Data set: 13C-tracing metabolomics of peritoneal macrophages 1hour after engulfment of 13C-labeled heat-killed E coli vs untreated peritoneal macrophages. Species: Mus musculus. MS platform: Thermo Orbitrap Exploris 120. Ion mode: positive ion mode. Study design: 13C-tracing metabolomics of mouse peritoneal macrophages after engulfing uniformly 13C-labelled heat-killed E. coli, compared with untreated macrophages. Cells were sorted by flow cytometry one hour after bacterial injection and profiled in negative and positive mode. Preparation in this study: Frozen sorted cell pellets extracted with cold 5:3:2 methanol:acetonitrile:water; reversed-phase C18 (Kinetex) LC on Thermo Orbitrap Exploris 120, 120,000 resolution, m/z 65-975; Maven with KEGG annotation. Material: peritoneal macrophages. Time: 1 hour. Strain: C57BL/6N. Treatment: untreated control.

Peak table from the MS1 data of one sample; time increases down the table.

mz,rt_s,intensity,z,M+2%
330.675,232,2.0e5,-,-
193.989,232,1.6e5,-,-
80.037,232,1.5e5,-,-
193.930,232,1.4e5,-,-
119.029,232,4.2e5,-,-
524.371,232,3.8e5,1,-
336.803,232,2.1e5,-,-
89.003,232,2.0e5,-,-
86.006,232,1.4e5,-,-
110.018,232,1.3e6,-,-
247.943,232,3.1e5,-,-
101.012,232,2.9e5,-,-
247.468,232,2.7e5,-,-
201.976,232,2.0e5,-,-
252.973,232,1.5e5,-,-
153.998,232,1.2e5,-,-
158.003,233,1.2e6,-,-
139.018,233,2.1e5,-,-
199.949,233,1.6e5,-,-
341.924,233,1.5e5,-,-
172.991,233,1.2e5,-,-
137.964,233,1.5e5,-,-
179.991,233,1.1e5,-,-
169.006,233,1.1e5,-,-
123.040,233,2.3e5,-,-
169.046,233,9.6e4,-,-
135.970,233,8.9e4,-,-
98.016,233,3.4e5,-,-
83.536,233,2.4e5,-,-
130.159,233,1.4e5,-,-
173.959,233,1.2e5,-,-
114.961,233,8.7e4,-,-
182.991,234,2.8e5,-,-
176.013,234,2.5e5,-,-
140.991,234,9.6e4,-,-
201.999,234,7.4e4,-,-
130.979,234,7.3e4,-,-
133.975,234,1.9e5,-,-
235.960,234,1.3e5,-,-
89.003,234,1.2e5,-,-
82.022,234,1.2e5,-,-
115.527,234,1.1e5,-,-
113.020,234,7.7e4,-,-
185.023,234,1.3e5,-,-
158.993,234,1.0e5,-,-
201.973,234,6.5e4,-,-
143.959,235,1.9e5,-,-
131.023,235,1.5e5,-,-
78.500,235,7.7e4,-,-
114.517,235,6.8e4,-,-
175.012,235,1.6e5,-,-
97.969,235,1.4e5,-,-
74.060,235,9.7e4,-,-
119.957,235,8.2e4,-,-
153.959,235,7.1e4,-,-
199.000,235,7.0e4,-,-
346.009,235,2.5e5,-,-
154.987,235,1.3e5,-,-
215.980,235,9.5e4,-,-
188.512,235,9.2e4,-,-
190.967,235,7.3e4,-,-
253.216,235,7.1e4,-,-
163.991,236,2.2e5,-,-
110.523,236,1.9e5,-,-
69.994,236,1.0e5,-,-
158.961,236,1.2e6,-,-
149.988,236,3.5e5,-,-
169.658,236,1.3e5,-,-
238.463,236,8.2e4,-,-
119.515,236,1.2e5,-,-
102.509,236,9.0e4,-,-
536.166,236,8.9e4,-,-
141.051,236,7.0e4,-,-
154.967,237,3.2e5,-,-
133.530,237,8.5e4,-,-
100.112,237,8.7e4,-,-
252.460,237,7.9e4,-,-
101.011,237,7.5e4,-,-
114.558,237,1.2e5,-,-
160.973,237,7.9e4,-,-
93.004,238,1.3e5,-,-
104.031,238,1.3e5,-,-
172.956,238,1.3e6,1,8
156.976,238,8.2e4,-,-
91.028,238,2.5e5,-,-
182.990,238,7.3e4,-,-
118.528,239,1.2e6,-,-
68.994,239,8.2e5,-,-
131.035,239,7.8e4,-,-
120.026,239,1.0e5,-,-
184.986,239,1.1e6,-,-
105.520,239,1.1e5,-,-
193.999,240,7.5e4,-,-
85.076,240,8.9e4,-,-
118.528,240,1.2e6,-,-
110.523,240,9.0e4,-,-
101.012,240,7.6e4,-,-
82.022,241,9.0e4,-,-
227.983,241,1.5e5,-,-
133.975,241,1.0e5,-,-
